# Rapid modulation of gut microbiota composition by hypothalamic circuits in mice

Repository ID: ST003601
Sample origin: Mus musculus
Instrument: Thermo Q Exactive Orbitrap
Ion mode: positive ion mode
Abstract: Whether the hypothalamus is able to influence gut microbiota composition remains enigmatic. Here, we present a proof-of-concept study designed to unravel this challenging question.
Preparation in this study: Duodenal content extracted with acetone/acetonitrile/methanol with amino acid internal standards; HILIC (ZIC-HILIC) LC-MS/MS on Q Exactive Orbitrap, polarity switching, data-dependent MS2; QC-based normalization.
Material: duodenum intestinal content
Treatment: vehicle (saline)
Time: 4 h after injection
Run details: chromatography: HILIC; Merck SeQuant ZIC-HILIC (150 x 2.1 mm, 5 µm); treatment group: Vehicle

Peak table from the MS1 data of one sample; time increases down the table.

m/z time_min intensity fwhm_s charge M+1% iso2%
148.0969 12.84 2.9e5 23 - - -
260.0268 12.84 2.2e5 19 - - -
314.1233 12.84 2.1e5 13 - - -
113.1074 12.84 1.9e5 19 - - -
458.3331 12.84 7.6e4 23 - - -
511.2127 12.84 6.8e4 16 - - -
174.1275 12.84 4.8e4 45 - - -
190.1186 12.84 3.7e4 23 - - -
386.1853 12.89 1.2e5 16 - - -
451.2659 12.89 1.2e5 16 - - -
93.0448 12.89 8.0e4 122 - - -
84.0663 12.89 7.0e4 26 - - -
180.9897 12.89 5.7e4 77 - - -
226.0120 12.89 5.3e4 45 - - -
177.0870 12.94 1.2e6 13 - - -
152.0706 12.94 5.3e5 29 - - -
110.0573 12.94 1.3e5 67 - - -
151.0866 12.94 1.1e5 36 - - -
100.1121 12.94 1.0e5 87 - - -
335.1557 12.94 8.7e4 26 - - -
252.1440 12.94 8.6e4 32 - - -
158.9640 12.94 6.8e4 26 - - -
145.9854 12.94 5.2e4 26 - - -
141.9584 12.94 5.0e4 29 - - -
634.5390 12.94 5.0e4 90 - - -
134.0601 12.94 4.3e4 26 - - -
166.0976 12.94 4.3e4 26 - - -
172.1331 12.94 4.3e4 23 - - -
182.0925 12.94 4.1e4 36 - - -
409.3139 12.94 4.0e4 58 - - -
103.0544 12.94 3.6e4 32 - - -
159.1128 12.94 3.5e4 36 - - -
239.1489 12.94 3.5e4 32 - - -
90.0320 12.94 3.5e4 29 - - -
218.1135 13.00 1.2e6 13 - - -
207.0975 13.00 1.1e6 19 - - -
358.2081 13.00 6.6e5 16 - - -
700.4601 13.00 6.0e5 13 - - -
350.7335 13.00 5.7e5 16 - - -
240.0953 13.00 4.2e5 13 - - -
380.3267 13.00 4.1e4 42 - - -
133.0608 13.05 1.2e6 13 - - -
373.2806 13.05 6.5e5 36 1 18 -
517.7745 13.05 4.4e5 13 2 37 -
343.2084 13.05 2.6e5 13 - - -
421.2554 13.05 2.0e5 13 - - -
278.1345 13.05 1.7e5 16 - - -
136.0968 13.05 1.6e5 16 - - -
123.0553 13.11 1.2e6 93 - - -
439.2660 13.11 4.4e5 13 1 23 -
114.0342 13.11 3.3e5 29 - - -
415.1929 13.11 1.5e5 16 - - -
235.0924 13.11 1.3e5 13 - - -
444.3177 13.11 1.3e5 32 - - -
107.9670 13.11 1.3e5 29 - - -
155.1178 13.11 8.1e4 93 - - -
414.1979 13.11 6.9e4 16 - - -
308.1449 13.11 6.7e4 19 - - -
148.9934 13.11 5.8e4 26 - - -
269.1072 13.11 5.4e4 87 - - -
167.0128 13.11 5.3e4 65 - - -
377.2986 13.11 5.3e4 42 - - -
171.1128 13.11 5.2e4 71 - - -
223.9881 13.11 4.2e4 23 - - -
107.0605 13.11 4.2e4 74 - - -
80.9480 13.11 4.2e4 16 - - -
174.1125 13.11 3.8e4 52 - - -
74.0965 13.16 1.6e6 55 1 5 -
115.0632 13.16 1.5e6 58 - - -
227.1250 13.16 1.3e6 64 1 9 -
204.0978 13.16 3.1e5 16 - - -
430.3021 13.16 3.0e5 13 - - -
387.2711 13.16 2.0e5 13 - - -
266.1595 13.16 2.0e5 16 - - -
419.2423 13.16 1.8e5 13 - - -
368.2289 13.16 1.1e5 26 - - -
114.0851 13.16 8.9e4 39 - - -
130.1086 13.16 8.2e4 122 - - -
142.9480 13.16 8.1e4 23 - - -
306.2788 13.16 8.0e4 97 - - -
469.2763 13.16 7.4e4 16 - - -
138.9953 13.16 6.5e4 42 - - -
282.2788 13.16 6.1e4 93 - - -
181.9882 13.16 5.9e4 84 - - -
209.9460 13.16 5.7e4 29 - - -
114.0486 13.16 5.6e4 36 - - -
186.9810 13.16 5.6e4 32 - - -
86.0236 13.16 5.3e4 26 - - -
377.3239 13.16 5.1e4 68 - - -
228.1225 13.16 3.7e4 26 - - -
154.0590 13.16 3.5e4 23 - - -
248.1238 13.21 6.1e5 13 - - -
114.0984 13.21 3.1e5 109 - - -
496.3394 13.21 4.1e4 45 - - -
114.0519 13.27 7.5e4 19 - - -
72.0809 13.32 9.4e5 29 - - -
375.2234 13.32 2.3e5 13 - - -
484.3239 13.32 9.2e4 26 - - -
78.0458 13.32 6.3e4 23 - - -
185.0920 13.32 3.9e4 32 - - -
86.0712 13.37 5.9e5 314 - - -
122.0812 13.37 1.6e5 26 - - -
110.0202 13.37 1.1e5 100 - - -
155.0814 13.37 9.2e4 125 - - -
117.1023 13.37 6.7e4 103 - - -
371.1686 13.43 8.3e5 19 1 12 -
83.0629 13.43 6.1e5 26 - - -
83.0581 13.43 5.7e5 29 - - -
553.1686 13.43 5.3e5 13 - - -
67.0418 13.43 5.1e5 39 - - -
166.0616 13.43 3.0e5 10 - - -
443.5886 13.43 1.8e5 13 - - -
105.1103 13.43 9.1e4 35 - - -
166.0806 13.43 8.8e4 96 - - -
794.2975 13.48 1.1e6 13 1 28 -
98.9833 13.48 8.4e5 13 - - -
131.0815 13.48 3.9e5 19 - - -
166.0263 13.48 3.4e5 13 - - -
64.7772 13.48 2.5e5 13 - - -
128.8015 13.48 2.1e5 13 - - -
358.0348 13.48 1.6e5 19 - - -
181.0719 13.48 9.3e4 29 - - -
218.1500 13.48 9.2e4 38 - - -
173.1286 13.48 7.6e4 26 - - -
136.0426 13.48 6.9e4 42 - - -
100.0393 13.48 6.9e4 26 - - -
382.2262 13.53 8.4e5 13 2 44 -
308.0903 13.53 7.3e5 16 - - -
117.0657 13.53 3.1e5 22 - - -
83.0803 13.53 2.4e5 48 - - -
258.1799 13.53 1.7e5 22 - - -
515.3550 13.59 4.1e5 13 - - -
83.0399 13.59 2.3e5 45 - - -
387.2965 13.59 2.2e5 22 - - -
110.0589 13.59 9.6e4 87 - - -
74.0601 13.64 1.1e6 32 - - -
79.9897 13.64 8.8e5 25 - - -
138.1025 13.64 6.5e5 16 - - -
83.0631 13.64 4.8e5 61 - - -
163.0713 13.64 4.8e5 13 - - -
416.2862 13.64 1.1e5 45 - - -
215.1389 13.64 8.3e4 45 - - -
782.5675 13.64 6.3e4 103 - - -
134.1062 13.64 6.1e4 48 - - -
190.1074 13.64 5.6e4 58 - - -
122.0271 13.64 4.9e4 71 - - -
109.0761 13.64 4.8e4 161 - - -
204.1231 13.64 3.6e4 32 - - -
100.0757 13.69 1.6e6 16 - - -
269.1605 13.69 1.4e6 13 - - -
387.2710 13.69 6.7e5 13 - - -
169.0971 13.69 3.9e5 39 - - -
625.1152 13.69 3.0e5 13 - - -
608.0883 13.69 2.9e5 13 - - -
182.0924 13.69 1.9e5 16 - - -
138.0581 13.69 1.3e5 19 - - -
451.2663 13.69 1.1e5 19 - - -
190.1437 13.69 1.1e5 64 - - -
152.0541 13.69 1.0e5 42 - - -
630.0698 13.69 9.5e4 13 - - -
321.1401 13.69 7.5e4 16 - - -
142.1168 13.69 5.8e4 272 - - -
77.0364 13.69 5.1e4 35 - - -
167.1179 13.69 3.7e4 55 - - -
372.2240 13.75 4.0e5 19 1 16 -
430.3021 13.75 1.7e5 22 - - -
123.0994 13.75 5.5e4 16 - - -
226.0121 13.75 5.2e4 80 - - -
162.0583 13.75 5.2e4 26 - - -
166.1225 13.75 3.9e4 64 - - -
261.1191 13.80 4.1e5 13 - - -
437.2506 13.80 3.6e5 19 1 21 -
456.3176 13.80 2.8e5 19 - - -
613.3427 13.80 1.9e5 13 - - -
204.0866 13.80 1.8e5 19 - - -
152.1070 13.80 5.3e4 719 - - -
204.1343 13.80 5.2e4 106 - - -
228.1341 13.80 4.2e4 51 - - -
137.0458 13.85 1.6e6 32 - - -
329.1929 13.85 5.1e5 13 - - -
374.1821 13.85 1.9e5 13 - - -
419.2405 13.85 8.8e4 13 - - -
148.9934 13.85 6.9e4 48 - - -
238.0992 13.85 5.6e4 58 - - -
78.0460 13.85 5.6e4 22 - - -
152.0584 13.85 5.0e4 16 - - -
208.1193 13.85 4.4e4 26 - - -
62.0603 13.91 1.2e6 67 - - -
75.0572 13.91 7.9e4 16 - - -
111.0442 13.91 6.7e4 125 - - -
193.0819 13.96 1.3e6 13 - - -
234.1083 13.96 7.8e5 13 - - -
387.2710 13.96 5.9e5 16 - - -
345.2493 13.96 1.6e5 23 - - -
501.3391 13.96 8.9e4 26 - - -
294.1291 13.96 8.6e4 19 - - -
106.0685 13.96 8.1e4 163 - - -
110.0584 13.96 7.7e4 80 - - -
192.1019 13.96 7.1e4 93 - - -
223.9883 13.96 4.7e4 58 - - -
